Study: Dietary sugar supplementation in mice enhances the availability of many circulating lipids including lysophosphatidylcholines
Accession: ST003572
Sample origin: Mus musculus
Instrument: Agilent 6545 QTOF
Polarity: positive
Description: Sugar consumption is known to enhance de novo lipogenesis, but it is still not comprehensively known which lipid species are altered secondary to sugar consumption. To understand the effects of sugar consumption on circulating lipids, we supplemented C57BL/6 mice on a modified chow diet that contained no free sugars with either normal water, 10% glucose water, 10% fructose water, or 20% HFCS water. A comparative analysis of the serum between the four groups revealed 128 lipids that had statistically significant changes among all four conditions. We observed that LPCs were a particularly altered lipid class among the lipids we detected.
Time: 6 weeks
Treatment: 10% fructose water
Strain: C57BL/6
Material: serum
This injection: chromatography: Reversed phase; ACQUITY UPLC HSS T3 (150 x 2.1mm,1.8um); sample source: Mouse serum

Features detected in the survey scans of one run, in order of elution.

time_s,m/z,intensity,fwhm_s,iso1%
96,243.2,4.1e2,6,-
96,281.2,3.8e2,3,-
97,273.2,2.0e3,7,-
97,181.2,1.2e3,11,-
97,257.2,8.3e2,3,-
97,367.1,7.7e2,5,-
97,640.4,6.7e2,5,-
97,400.3,4.6e2,6,-
97,264.2,4.1e2,6,-
97,236.9,4.0e2,6,-
97,152.1,4.0e2,5,-
97,570.3,3.8e2,4,-
97,206.2,7.3e2,4,-
97,251.1,6.3e2,9,-
97,225.2,5.2e2,8,-
97,169.1,5.1e2,5,-
97,288.2,5.0e2,6,-
97,670.4,4.4e2,5,-
97,488.3,4.3e2,7,-
97,361.2,4.0e2,4,-
98,257.1,1.4e3,7,28
98,195.2,9.9e2,16,-
98,263.2,9.8e2,8,-
98,296.2,6.8e2,6,-
98,251.2,6.8e2,11,-
98,329.2,4.0e2,6,-
98,159.1,1.3e3,6,-
98,222.1,7.2e2,6,-
98,226.2,6.8e2,2,-
98,477.3,5.2e2,3,-
98,315.1,4.8e2,18,-
98,848.5,4.6e2,11,-
98,204.1,4.5e2,9,-
98,804.5,3.9e2,19,-
98,240.2,3.6e2,5,-
99,211.1,1.1e3,8,-
99,243.2,6.1e2,4,-
99,237.1,3.6e2,3,-
99,198.2,7.4e2,4,-
99,252.2,3.7e2,10,-
